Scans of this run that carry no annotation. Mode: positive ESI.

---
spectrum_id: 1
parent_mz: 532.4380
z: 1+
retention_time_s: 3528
mzs: [222.1270,252.3092,273.2509,332.3489,345.2448,346.3686,350.3030,391.4204,406.4539,458.3775,472.5028,474.5782,476.5362,479.2593,490.5565,497.5526,500.7282,513.5670,514.5997,515.4853,516.3270,523.8560]
intensities: [2.3,1.9,1.6,3.3,2.6,4.1,1.9,3.3,2.4,2.1,3.1,3.8,2.9,1.6,2.0,1.8,2.5,4.1,40.4,100.0,2.5,1.7]

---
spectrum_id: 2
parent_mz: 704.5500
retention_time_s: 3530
mzs: [95.0855,97.1014,120.0284,184.0727,185.0766,244.1171,266.2559,266.2827,267.2855,292.1265,308.2924,313.2728,314.2769,315.2776,339.2883,340.2919,341.2945,364.2596,365.2626,366.2663,563.5385,686.5315]
intensities: [1.5,1.8,1.3,100.0,4.8,1.5,1.7,2.3,2.3,1.7,1.4,6.6,9.1,3.7,45.1,81.4,54.4,8.1,12.3,5.6,5.4,3.4]

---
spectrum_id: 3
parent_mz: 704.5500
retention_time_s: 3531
mzs: [184.0519,313.3912,314.3588,315.3035,339.3557,340.3410,341.3563,364.3277,365.3265,366.3239,390.3294,391.3372,392.3368,393.3804,563.6476,685.6901,686.6914]
intensities: [5.2,1.7,2.3,1.1,15.1,24.9,15.7,71.3,100.0,52.1,8.2,14.1,7.9,1.1,17.8,8.6,34.5]

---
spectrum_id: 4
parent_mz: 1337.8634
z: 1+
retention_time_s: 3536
mzs: [474.1630,552.7327,567.9037,721.9474,770.8364,783.4669,786.7181,823.8757,853.9265,943.0699,954.8779,971.0372,972.9418,989.9025,1133.9656,1135.1338,1233.9198,1264.4415,1278.1543,1282.0702,1319.8798,1321.1434]
intensities: [23.3,39.1,16.6,17.4,23.0,28.2,48.8,38.3,19.9,22.8,15.8,55.7,15.9,22.7,27.0,27.0,27.7,29.7,26.6,19.4,100.0,30.5]

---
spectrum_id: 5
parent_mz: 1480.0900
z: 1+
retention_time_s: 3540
mzs: [392.3737,393.3212,702.7020,704.8127,718.7938,719.8038,720.7781,721.7594,734.7627,745.8329,746.7689,759.7609,760.7346,761.7777,762.8527,774.8170,776.7527,777.7130,778.7235,903.8774,943.8865,1421.3533]
intensities: [14.7,8.7,6.9,6.6,9.9,15.5,100.0,8.9,24.7,7.3,25.4,11.4,92.3,15.0,6.0,18.5,22.2,44.0,32.9,7.4,10.3,6.7]

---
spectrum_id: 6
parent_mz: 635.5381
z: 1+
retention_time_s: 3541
mzs: [289.2762,291.2118,305.2987,307.2856,309.3729,327.3182,523.4094,575.7305,579.4340,580.5508,599.6251,600.7341,616.8776,617.6950,618.5677]
intensities: [1.6,1.1,1.3,32.2,1.5,1.1,8.1,1.2,100.0,1.8,1.4,1.6,1.5,12.1,7.2]

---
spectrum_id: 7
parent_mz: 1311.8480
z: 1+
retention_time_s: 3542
mzs: [659.6201,739.8112,744.6614,745.8770,746.9133,747.8003,748.7600,760.7562,770.8419,774.7538,948.0570,990.0996,1030.0450,1055.8917,1236.5028,1253.9977,1256.0671,1268.3375,1281.1080,1283.1353,1293.1940,1294.3375]
intensities: [18.8,11.1,100.0,33.5,16.4,12.8,7.1,23.0,9.8,15.2,9.6,7.6,9.5,9.0,6.8,12.4,13.5,10.4,12.1,8.7,9.6,11.5]

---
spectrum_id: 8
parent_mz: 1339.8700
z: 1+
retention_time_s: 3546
mzs: [566.7996,688.6871,735.6163,747.8120,760.8458,770.7781,772.8029,774.8359,800.8003,932.6021,954.5601,970.7148,1012.0720,1044.2113,1082.2936,1160.6636,1207.8929,1282.2570,1305.0122,1308.3368,1321.5507,1322.3640]
intensities: [15.6,6.3,7.8,5.5,7.8,7.9,13.8,100.0,8.7,5.8,9.0,7.3,5.4,8.6,5.5,6.1,5.2,10.6,5.5,13.0,7.6,25.0]

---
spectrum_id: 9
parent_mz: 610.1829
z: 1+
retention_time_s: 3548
mzs: [147.0653,149.0446,167.0552,221.0838,225.0425,239.0944,266.9985,268.9780,281.0508,283.2629,285.0092,299.0613,326.9652,339.0376,344.9759,355.0692,359.0280,373.0799,400.9841,415.0359,418.9947,489.0549]
intensities: [1.1,17.2,4.8,26.6,2.7,15.8,3.8,1.0,12.8,3.1,29.1,21.9,1.4,1.0,4.9,100.0,1.1,1.8,11.6,10.7,7.8,2.4]

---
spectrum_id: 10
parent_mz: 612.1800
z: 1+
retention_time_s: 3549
mzs: [149.0444,167.0551,221.0836,222.0845,223.0798,239.0941,240.0949,241.0908,281.0506,283.0475,285.0088,286.0092,287.0059,299.0610,300.0612,301.0579,355.0688,356.0696,357.0666,402.9818,417.0338,420.9914]
intensities: [30.0,8.5,32.8,9.0,12.3,22.0,7.4,8.5,13.5,9.8,33.9,13.4,24.2,22.2,9.9,18.6,64.1,43.3,100.0,15.6,12.1,10.5]

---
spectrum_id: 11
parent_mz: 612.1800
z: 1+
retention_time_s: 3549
mzs: [221.0791,222.0837,223.1331,266.9644,269.0364,281.0406,282.0450,283.1602,355.1373,356.1075,357.0815,357.9006,371.1417,372.1512,373.1254,417.1468,491.1563,555.5230,578.2208,579.1878,595.0074]
intensities: [5.2,2.0,2.1,2.0,1.4,4.7,2.8,4.7,64.7,50.4,100.0,1.7,3.4,2.8,5.6,1.5,1.1,1.5,2.3,9.0,7.6]

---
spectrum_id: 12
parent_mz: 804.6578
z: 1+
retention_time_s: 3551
mzs: [95.0852,104.1074,120.9656,124.9994,146.9811,164.0073,184.0727,185.0763,186.0769,187.0796,246.0856,309.2778,386.2745,387.2791,415.3213,621.4775,663.5259,745.5197]
intensities: [1.9,1.5,1.2,1.9,3.9,1.7,100.0,15.2,13.5,2.2,1.1,11.4,2.5,1.8,1.6,2.6,2.1,1.9]

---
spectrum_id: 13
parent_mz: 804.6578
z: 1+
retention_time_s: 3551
mzs: [184.0008,309.3395,385.4086,386.3705,387.3280,390.3172,415.3901,418.3755,419.3528,420.4057,536.4057,605.6808,619.6815,621.7549,635.6548,663.7058,744.9231,745.6761,746.7671,761.7186,786.7448,787.7811]
intensities: [29.2,17.4,8.9,12.0,12.8,34.1,18.3,47.3,51.1,44.8,9.8,25.9,100.0,7.8,50.1,47.8,11.5,66.6,10.7,16.1,87.9,15.0]

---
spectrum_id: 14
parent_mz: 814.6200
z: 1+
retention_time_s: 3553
mzs: [184.1132,185.0636,186.0581,521.4368,525.5111,526.6001,530.5809,629.7115,673.7449,691.6086,755.7122,771.6313,797.0043]
intensities: [100.0,26.4,11.4,1.0,1.2,1.1,1.0,7.1,1.3,1.1,6.5,8.9,1.3]

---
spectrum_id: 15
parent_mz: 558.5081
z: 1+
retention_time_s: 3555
mzs: [204.1866,219.2307,285.2564,312.3260,313.2942,388.6664,417.4321,441.5397,495.6538,500.6553,501.4413,502.4620,512.5384,520.6725,521.7375,522.5572,523.5559,526.6818,539.5963,540.6163,541.5034,542.3895]
intensities: [2.0,2.2,40.7,2.2,32.2,2.5,6.6,100.0,6.5,2.6,2.3,3.8,2.3,2.8,3.0,2.0,57.7,2.1,15.6,47.7,78.3,2.2]

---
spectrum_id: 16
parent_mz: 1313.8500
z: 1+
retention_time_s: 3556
mzs: [567.8774,703.4130,725.4504,744.8766,745.7015,746.7969,747.7843,748.8729,769.8534,774.6993,855.7535,1022.9933,1111.0754,1127.3961,1164.1664,1225.2572,1238.6298,1254.4209,1255.9568,1278.9049,1295.0383,1296.3313]
intensities: [3.3,4.7,3.5,5.8,7.8,100.0,13.2,7.7,3.3,9.5,3.2,12.1,4.4,4.0,3.4,3.5,5.2,4.5,11.5,4.0,3.1,4.7]

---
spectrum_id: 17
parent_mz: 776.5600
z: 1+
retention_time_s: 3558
mzs: [184.0805,185.0755,385.3729,392.3673,393.1086,635.5972,758.7013]
intensities: [7.7,1.5,34.7,100.0,4.1,1.9,17.2]

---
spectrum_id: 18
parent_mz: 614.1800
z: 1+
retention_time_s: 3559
mzs: [149.0444,151.0412,167.0550,221.0837,222.0843,223.0801,239.0942,241.0906,283.0478,285.0088,286.0090,287.0060,288.0060,289.0037,299.0608,300.0614,301.0582,356.0696,357.0665,358.0669,359.0645,404.9801]
intensities: [59.4,31.4,19.5,38.1,20.0,39.5,22.8,28.1,23.7,42.9,37.5,100.0,34.1,25.2,19.6,18.7,46.8,20.8,82.2,34.5,45.8,24.0]

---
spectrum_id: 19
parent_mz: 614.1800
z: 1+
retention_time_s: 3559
mzs: [221.1633,222.1330,223.1024,281.0501,282.2740,283.0695,284.1314,285.1620,355.1407,356.1464,357.1241,358.1073,359.0942,359.9648,373.1592,374.1450,375.1145,493.0944,580.2640,581.2362,595.9147,597.2602]
intensities: [3.1,2.1,3.3,1.8,1.9,4.5,1.8,1.8,19.5,29.0,100.0,53.6,56.1,1.6,5.3,3.0,3.3,1.6,2.5,11.5,2.9,8.0]

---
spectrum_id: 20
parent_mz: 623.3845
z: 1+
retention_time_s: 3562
mzs: [399.1346,455.1971,511.2596,567.3214,623.3801]
intensities: [7.0,37.8,100.0,18.1,1.3]

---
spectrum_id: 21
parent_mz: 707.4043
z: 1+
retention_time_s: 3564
mzs: [184.0358,184.9410,237.2867,322.0122,333.3611,351.3575,352.1725,367.4268,368.4280,561.6277,563.6990,564.5942,565.6216,566.6357,583.6948,587.6726,609.6147,648.7079,649.6930,651.6908,688.8992,690.3273]
intensities: [56.8,4.4,1.5,31.6,27.2,100.0,1.9,1.4,1.2,1.5,2.4,6.1,25.2,16.3,1.6,2.3,3.0,1.1,1.6,2.5,10.7,75.0]

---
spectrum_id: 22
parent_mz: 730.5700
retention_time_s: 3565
mzs: [184.0299,339.3079,340.3214,341.3394,390.3458,391.3340,392.3348,561.6285,589.6627,670.6954,711.7123,712.6886,713.6610]
intensities: [9.4,16.1,21.5,7.6,81.0,100.0,44.4,1.3,28.1,1.3,23.0,25.3,2.0]

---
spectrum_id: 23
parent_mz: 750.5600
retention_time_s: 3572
mzs: [91.0539,93.0693,95.0852,105.0695,109.1012,119.0859,120.9659,121.1012,124.9993,133.1003,164.0079,184.0727,185.0763,186.0771,187.0803,305.2841,359.2554,387.2894,441.2342,495.2657,609.5180,707.4863]
intensities: [1.3,1.7,2.5,1.5,1.2,1.4,6.0,2.4,2.7,1.5,6.7,100.0,30.7,23.7,3.9,1.6,1.7,4.4,2.1,1.5,1.9,3.5]

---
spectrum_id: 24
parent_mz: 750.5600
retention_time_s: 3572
mzs: [184.0562,185.0347,186.0532,359.3019,361.3823,364.2759,365.3486,387.3391,390.3108,391.2289,392.3716,412.3452,482.4930,565.6863,609.6312,626.7101,627.7451,662.8879,663.5419,707.5958,708.4373,732.6465]
intensities: [55.0,17.4,12.5,25.0,17.8,82.5,5.7,39.3,91.8,3.9,100.0,8.1,3.4,2.7,20.8,6.8,4.4,2.7,31.8,73.5,3.7,54.0]

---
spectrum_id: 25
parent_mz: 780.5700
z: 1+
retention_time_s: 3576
mzs: [184.1364,294.3447,365.3975,387.3624,388.3754,389.3768,390.3871,391.4012,392.3726,393.3613,394.3685,418.4778,419.5162,420.4135,611.8093,637.7084,638.7255,639.6819,640.6138,721.7028,761.8076,762.6998]
intensities: [3.0,2.6,2.5,18.8,40.9,25.7,4.3,5.2,70.1,100.0,53.1,2.7,5.5,3.7,2.2,4.3,11.0,89.8,2.7,3.5,6.5,37.5]

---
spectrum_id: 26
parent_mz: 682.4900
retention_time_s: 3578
mzs: [283.3545,399.4713,425.4316,467.9857,472.7126,497.0223,528.6580,535.7214,540.7138,562.6855,565.7108,584.7490,592.7050,600.7281,608.6628,616.6083,622.6979,626.5771,646.9183,647.7040,664.8109,665.6321]
intensities: [8.8,10.0,12.1,8.5,9.0,8.3,7.9,8.1,10.5,8.2,7.5,16.5,9.0,7.4,7.0,9.0,23.3,27.0,14.2,8.0,83.4,100.0]

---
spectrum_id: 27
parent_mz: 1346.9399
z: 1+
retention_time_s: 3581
mzs: [545.8599,638.7839,639.7648,656.7935,657.8502,672.6801,724.2707,762.8627,763.8079,769.6406,819.9432,926.9786,948.7271,981.9521,983.1428,1072.0923,1144.0415,1161.4768,1185.0870,1303.1715,1311.3656,1329.7128]
intensities: [18.9,9.4,34.9,18.6,17.0,7.8,23.1,100.0,75.4,19.0,21.4,12.6,13.8,7.9,16.6,17.6,33.5,24.0,24.7,28.2,17.3,21.2]

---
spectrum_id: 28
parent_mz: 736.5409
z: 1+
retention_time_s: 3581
mzs: [104.1069,124.9995,184.0727,185.0763,186.0770,294.3144,295.3180,296.3210,495.2644,551.3204]
intensities: [1.2,5.4,100.0,24.5,10.8,26.1,24.4,5.9,7.1,4.0]

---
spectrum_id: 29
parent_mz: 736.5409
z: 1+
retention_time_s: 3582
mzs: [184.0088,184.9847,186.0658,227.2410,283.1784,294.3113,295.3469,378.4030,448.5343,449.4366,607.5659,611.6742,662.9325,663.5680,664.6754,692.7015,693.6818,701.1461,701.9426,718.0367,718.8187,719.8204]
intensities: [100.0,25.5,6.5,2.2,2.5,39.7,48.6,1.9,2.2,3.3,5.8,1.2,4.6,89.2,4.8,3.3,1.3,1.9,2.0,1.4,3.7,1.9]

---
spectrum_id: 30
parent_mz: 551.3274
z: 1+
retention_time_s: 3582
mzs: [383.1394,384.1431,439.2023,440.2058,495.2646,496.2677,551.3272]
intensities: [5.2,6.8,20.0,42.0,31.8,100.0,6.5]

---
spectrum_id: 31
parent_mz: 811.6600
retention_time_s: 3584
mzs: [184.1290,628.8290,751.6166,752.7645,753.8102,793.8478]
intensities: [100.0,1.4,1.5,13.5,1.6,27.3]

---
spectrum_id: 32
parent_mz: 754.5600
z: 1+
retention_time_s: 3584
mzs: [361.3151,362.3336,363.3313,390.3592,392.3627,393.3385,394.3515,416.4370,613.6680,614.3791,695.5975,735.7443,736.6931,737.5446]
intensities: [14.0,23.5,15.8,2.1,69.3,100.0,62.0,1.3,68.1,1.1,2.2,1.9,46.0,1.3]

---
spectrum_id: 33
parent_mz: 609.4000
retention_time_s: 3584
mzs: [496.4565,497.3851,551.5841,552.4613,553.4633,554.3972]
intensities: [3.4,7.7,1.6,25.9,100.0,2.1]

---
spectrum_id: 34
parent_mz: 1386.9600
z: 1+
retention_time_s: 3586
mzs: [637.8994,726.1986,747.7843,936.7800,1021.9119,1023.0107,1183.1141,1184.0183,1186.9434,1199.2473,1247.8625,1268.1638,1293.0098]
intensities: [18.0,8.2,12.8,6.6,11.6,24.3,17.1,100.0,12.8,38.4,10.6,9.6,26.8]

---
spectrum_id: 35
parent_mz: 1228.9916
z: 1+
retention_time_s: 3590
mzs: [309.3555,440.5232,453.0508,471.2052,591.4974,789.0540,789.8431,811.1306,821.7273,833.2628,850.4794,870.9143,1009.2006,1042.0526,1067.0925,1135.2900,1200.2783]
intensities: [8.4,16.7,5.4,7.2,24.6,13.5,100.0,17.9,18.5,10.9,8.5,42.0,7.7,45.5,4.7,17.7,17.7]

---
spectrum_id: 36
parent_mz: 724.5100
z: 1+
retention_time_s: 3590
mzs: [184.0391,185.1004,186.0664,311.3539,361.3501,364.2613,364.9821,386.4354,561.7255,600.6519,601.7928,609.4809,663.6206,664.5934,665.5320,666.2227,667.7155,668.5856,681.6746,705.9515,706.7488,707.6045]
intensities: [25.7,8.9,8.4,32.5,47.5,100.0,9.8,11.8,7.1,7.2,5.8,5.9,12.4,54.3,83.0,5.2,6.1,8.6,68.8,11.1,45.1,14.3]

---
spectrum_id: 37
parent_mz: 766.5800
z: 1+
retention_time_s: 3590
mzs: [184.0558,185.0660,186.0824,264.2860,265.3091,280.3279,378.3039,379.2986,389.3466,390.3155,406.4393,584.9517,585.6993,586.7153,604.7366,611.7632,625.6821,668.5698,707.6149,723.7308,748.8606,749.7300]
intensities: [35.3,13.9,11.2,5.4,3.3,4.6,100.0,4.0,41.5,5.3,4.2,4.9,11.5,14.3,4.3,8.2,30.8,4.7,14.6,4.3,28.2,7.1]

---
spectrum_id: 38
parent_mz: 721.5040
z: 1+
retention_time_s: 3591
mzs: [153.0374,156.8670,158.1703,167.0414,184.0727,185.0761,186.0776,249.0065,352.8914,488.4059,495.2529,496.2350,551.3215,553.3271,607.3867,672.0442]
intensities: [2.5,2.4,2.8,2.9,100.0,21.9,4.5,2.4,3.2,2.7,8.4,4.4,14.2,3.2,13.1,3.2]

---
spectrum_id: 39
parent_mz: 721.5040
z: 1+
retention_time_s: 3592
mzs: [184.0992,185.1596,185.8495,479.5309,579.9751,580.7211,581.7574,599.6559,607.5863,631.8527,663.5808,664.3289,704.7759,705.7175]
intensities: [57.7,7.3,4.2,1.3,3.0,13.6,14.5,1.4,8.9,1.2,100.0,1.6,1.7,2.2]

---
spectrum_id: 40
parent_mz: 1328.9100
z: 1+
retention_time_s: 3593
mzs: [439.3852,440.3075,441.2877,495.4062,496.4573,497.3541,552.7151,553.4730,607.5865,608.5666,609.4183,610.5645,663.6317,664.6491,665.6710,666.6982,761.6882,762.8508,763.8138,1037.9460,1124.8726,1310.9727]
intensities: [10.3,8.7,7.7,12.2,37.5,29.0,16.3,23.6,23.6,23.7,27.7,9.1,29.7,100.0,73.8,16.4,6.5,31.2,25.8,8.5,4.8,4.2]

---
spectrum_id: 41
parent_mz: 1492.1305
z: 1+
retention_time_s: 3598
mzs: [96.9593,110.8934,184.0726,265.2485,325.9830,336.3737,429.8384,458.2505,479.2086,481.3177,495.2455,523.5483,551.3177,605.5477,607.3892,630.8540,744.1312,943.1454,1123.7958,1192.2644,1197.7502,1262.8579]
intensities: [2.3,2.8,38.1,3.2,2.4,2.4,2.6,2.4,3.3,2.6,13.3,2.4,5.3,100.0,2.7,2.4,2.4,3.0,2.7,2.8,2.6,4.2]

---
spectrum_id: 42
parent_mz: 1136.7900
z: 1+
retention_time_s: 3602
mzs: [309.3278,311.3422,448.2742,465.5473,478.3522,498.4661,533.3395,549.3560,614.7007,644.3618,691.6882,778.8306,848.9349,888.8833,892.9768,955.9137,962.6080,968.2183,977.6821,1033.1581,1077.0325,1119.0701]
intensities: [20.5,100.0,21.0,37.2,23.9,91.7,15.1,18.2,34.4,19.6,34.3,12.9,16.3,12.8,15.7,19.2,17.5,15.6,21.5,16.0,51.8,29.5]

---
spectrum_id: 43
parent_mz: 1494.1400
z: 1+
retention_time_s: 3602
mzs: [93.8730,125.0002,150.9982,184.0728,185.0775,243.2073,312.0795,551.3120,605.5467,606.5526,607.3735,607.5544,608.3812,618.2735,977.4766,1159.6456,1185.2224,1269.6769,1359.0514,1365.4951,1413.9755,1487.0839]
intensities: [1.8,3.2,2.2,100.0,3.1,2.3,1.6,4.5,13.8,25.8,2.5,11.9,3.1,2.0,1.9,3.1,2.5,3.6,2.0,2.0,1.7,1.9]

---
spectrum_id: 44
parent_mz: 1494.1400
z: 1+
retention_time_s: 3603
mzs: [605.6921,606.6683,607.6794,706.7161,732.7231,734.8044,745.8748,746.7461,747.7016,748.7003,760.7769,762.8425,788.8543]
intensities: [67.5,100.0,45.5,1.6,2.7,1.3,2.7,29.6,54.4,33.1,1.3,2.3,2.1]

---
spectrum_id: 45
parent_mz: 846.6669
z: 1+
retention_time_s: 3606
mzs: [184.0751,309.3327,507.5536,508.5486,573.6918,589.8650,590.7034,591.6978,605.7378,661.0668,661.7280,662.7532,663.6329,685.0321,705.7262,786.6504,787.7677,788.8191,811.6556,814.7651,828.9899,830.0155]
intensities: [34.7,3.1,5.9,5.8,2.8,4.0,7.7,12.3,2.3,5.6,100.0,2.9,3.6,4.8,24.4,8.0,20.9,24.5,3.1,2.1,14.2,3.8]

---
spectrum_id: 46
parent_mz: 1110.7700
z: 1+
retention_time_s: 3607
mzs: [248.2063,465.3719,480.3046,483.5059,545.5148,589.4434,813.6221,838.7609,842.8955,846.8051,860.9430,868.0312,880.0270,897.3972,948.1022,965.1460,1029.4291,1053.0920,1053.8710,1078.9150,1083.8073,1093.2328]
intensities: [27.0,31.3,27.3,39.7,29.0,19.5,42.7,37.4,17.6,55.4,36.2,18.0,25.0,24.1,19.5,42.2,41.8,41.1,17.6,49.6,19.8,100.0]

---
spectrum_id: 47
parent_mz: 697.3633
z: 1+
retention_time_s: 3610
mzs: [209.2408,305.3675,323.3628,323.9746,340.0975,566.7181,678.9165,680.3669]
intensities: [1.4,21.4,100.0,4.2,29.4,6.9,8.5,89.8]

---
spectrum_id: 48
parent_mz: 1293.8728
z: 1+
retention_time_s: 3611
mzs: [547.3955,586.4961,604.8300,655.7758,669.5654,670.4819,671.6810,762.5688,872.0535,920.0417,928.8718,952.0087,958.0399,987.0352,1022.6311,1041.8407,1047.9800,1090.9445,1131.7211,1236.6056,1262.1276,1276.3486]
intensities: [15.2,17.3,100.0,11.8,23.0,25.8,17.8,15.9,15.5,15.0,14.7,29.1,15.2,24.9,18.7,22.1,12.1,88.1,15.1,14.9,19.8,46.8]

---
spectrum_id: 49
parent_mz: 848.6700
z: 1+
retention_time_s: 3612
mzs: [184.0775,185.0423,246.2010,511.6152,543.5546,591.8113,592.6766,593.7172,629.7382,661.9626,663.6592,664.5715,665.6620,669.0369,707.7371,746.9110,788.8516,789.6833,790.8170,813.6196,830.8090,831.8346]
intensities: [69.0,2.8,7.7,1.4,1.5,2.2,1.5,3.3,1.6,4.8,40.9,2.0,11.7,2.8,100.0,1.8,3.7,41.9,11.5,3.7,18.6,7.8]

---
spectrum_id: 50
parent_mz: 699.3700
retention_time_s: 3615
mzs: [151.1822,305.2777,306.3129,323.4015,340.1122,341.3033,342.2081,440.2281,568.8143,638.6998,680.4280,681.5862,682.4417,683.3645]
intensities: [1.0,9.6,6.0,59.6,9.4,6.8,14.7,1.0,3.6,1.3,11.7,36.5,100.0,1.5]

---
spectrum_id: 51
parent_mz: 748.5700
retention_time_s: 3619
mzs: [184.0200,185.0717,186.0316,364.2985,605.6833,606.6754,607.6642,608.7363]
intensities: [32.2,6.0,2.2,1.5,9.2,16.3,100.0,1.5]

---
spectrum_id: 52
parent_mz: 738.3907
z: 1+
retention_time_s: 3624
mzs: [164.0507,184.1004,186.1152,361.3151,378.3296,400.4108,459.3447,482.4842,558.7615,560.7081,575.7686,576.6680,597.7095,614.6011,615.7924,640.6740,663.6290,665.6721,695.6122,696.2816,720.7360,721.8129]
intensities: [3.1,10.9,3.3,24.2,85.6,6.6,3.6,7.3,17.7,3.9,3.0,4.1,9.2,4.0,4.6,4.2,36.7,6.4,100.0,3.2,30.9,4.9]

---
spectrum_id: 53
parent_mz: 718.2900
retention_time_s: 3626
mzs: [184.0473,325.2939,326.3077,339.3343,340.3348,341.3344,364.3895,365.3244,378.3515,379.3191,380.3023,391.4308,392.3551,393.3430,394.3857,404.3886,478.4696,576.7662,577.6403,586.7175,699.6760,700.6897]
intensities: [28.8,2.8,3.6,19.7,22.8,3.1,3.3,2.7,100.0,98.0,11.7,1.1,15.8,17.3,2.1,1.2,3.0,1.6,35.1,1.4,34.2,7.8]

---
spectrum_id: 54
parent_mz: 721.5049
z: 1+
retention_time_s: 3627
mzs: [184.0412,184.9481,482.5381,579.6654,580.6936,665.6351,702.8529,703.8561,704.8418]
intensities: [100.0,7.2,1.4,10.3,24.1,1.1,1.1,2.0,3.0]

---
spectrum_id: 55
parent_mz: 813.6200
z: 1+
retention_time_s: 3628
mzs: [184.0357,185.0101,208.0179,524.5373,525.5159,528.5055,529.4711,606.7050,628.6255,629.7847,630.6750,715.7065,726.6808,752.9362,753.6898,754.6803,755.8228,770.6013,794.9552,795.9703]
intensities: [100.0,19.1,1.6,1.4,1.5,1.5,1.7,2.4,4.9,4.1,8.0,3.6,4.0,4.3,27.6,68.2,1.9,2.8,1.9,4.6]

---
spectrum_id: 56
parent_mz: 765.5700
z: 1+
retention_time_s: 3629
mzs: [106.8895,184.0727,185.0762,186.0769,187.0805,237.2384,250.2525,251.2558,262.2520,263.2552,264.2680,265.2708,280.2632,281.2661,340.3214,585.5865,587.5931,603.5868,765.5691]
intensities: [1.3,100.0,34.7,24.2,2.1,1.2,4.3,2.4,40.9,25.8,2.6,1.3,3.5,2.8,1.9,1.2,2.1,1.6,1.2]

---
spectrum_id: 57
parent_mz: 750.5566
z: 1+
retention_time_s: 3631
mzs: [113.9232,160.1649,184.0727,185.0768,186.0777,219.8499,219.8581,259.9898,297.8042,359.2564,361.2726,385.4545,387.2879,480.0009,510.4344,551.3173,609.5571]
intensities: [4.9,3.8,100.0,21.1,13.5,3.7,3.7,4.6,4.7,9.0,12.0,3.9,23.7,5.4,5.4,6.3,5.6]

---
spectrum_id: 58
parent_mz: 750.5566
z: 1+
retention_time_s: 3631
mzs: [184.1265,185.1380,359.4105,361.4164,364.4133,365.3632,387.4391,390.4351,392.4037,565.7700,605.8580,606.7205,607.8439,608.7330,609.6931,625.7356,626.7087,663.6079,690.9360,692.7572,707.7211,732.7488]
intensities: [34.9,8.6,11.2,5.4,70.0,9.5,39.5,66.1,54.5,6.3,7.0,4.9,32.6,15.6,100.0,10.5,5.6,27.5,5.8,5.2,20.0,45.8]

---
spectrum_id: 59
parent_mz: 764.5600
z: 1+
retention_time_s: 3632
mzs: [184.0999,185.0770,186.0764,262.2790,378.3470,387.4565,525.5621,577.7386,579.8217,584.6743,586.6673,602.7183,623.7362,746.8105]
intensities: [100.0,20.9,12.2,15.7,5.0,1.9,1.5,1.3,2.2,35.6,3.2,9.2,4.4,1.5]

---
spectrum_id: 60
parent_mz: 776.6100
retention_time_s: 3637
mzs: [184.0493,184.9618,186.0222,294.3415,385.3373,390.4522,392.3459,393.2277,414.3251,492.4224,579.6936,591.6669,634.7629,635.7759,651.7812,652.7153,653.7352,732.6458,733.6555,757.9316,758.7277,759.7975]
intensities: [79.0,8.8,2.2,1.9,33.8,3.0,100.0,2.3,2.0,1.1,1.2,5.9,1.1,5.3,1.4,1.5,2.1,4.6,21.3,1.7,21.1,1.4]

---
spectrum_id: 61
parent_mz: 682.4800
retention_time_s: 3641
mzs: [327.0856,341.4210,395.4881,396.4550,439.3600,440.4152,502.5956,537.7035,551.6242,552.5444,569.7285,570.5989,622.6006,624.7468,626.7834,628.7154,646.7294,647.6812,650.7561,663.8497,664.7936,665.7699]
intensities: [7.6,10.3,10.7,6.1,6.9,7.5,3.8,3.7,6.1,13.0,3.6,5.9,3.4,9.9,5.7,4.8,18.6,7.8,5.4,12.3,100.0,14.8]

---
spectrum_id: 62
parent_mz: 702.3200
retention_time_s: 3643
mzs: [95.0853,97.0645,97.1009,107.0852,109.1010,111.1164,121.1008,123.1165,135.1164,137.1319,149.1320,184.0725,247.2405,265.2517,266.2832,311.2567,313.2726,338.3778,339.2884,364.2598,390.2765,604.6400]
intensities: [5.3,1.1,4.3,1.4,4.4,2.0,3.8,1.8,4.0,1.1,2.6,6.4,2.4,3.7,9.5,6.7,10.6,1.4,100.0,14.5,1.2,1.4]

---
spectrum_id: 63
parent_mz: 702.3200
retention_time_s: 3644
mzs: [184.1437,313.3748,339.3215,364.3173,364.9395,390.3398,392.3313,561.6719,584.7772,604.7982,641.8497,683.8408,684.6940,685.5715]
intensities: [1.0,1.9,27.9,100.0,5.5,11.6,9.7,1.0,2.1,2.3,1.0,5.9,23.1,2.4]

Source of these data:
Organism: Homo sapiens
Mass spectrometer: LTQ Orbitrap Velos
Study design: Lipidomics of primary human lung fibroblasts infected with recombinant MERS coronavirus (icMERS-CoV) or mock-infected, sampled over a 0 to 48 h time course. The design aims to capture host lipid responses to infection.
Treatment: icMERS-CoV infection
Method: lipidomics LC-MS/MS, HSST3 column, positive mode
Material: primary lung fibroblasts
Time: 48 h
Data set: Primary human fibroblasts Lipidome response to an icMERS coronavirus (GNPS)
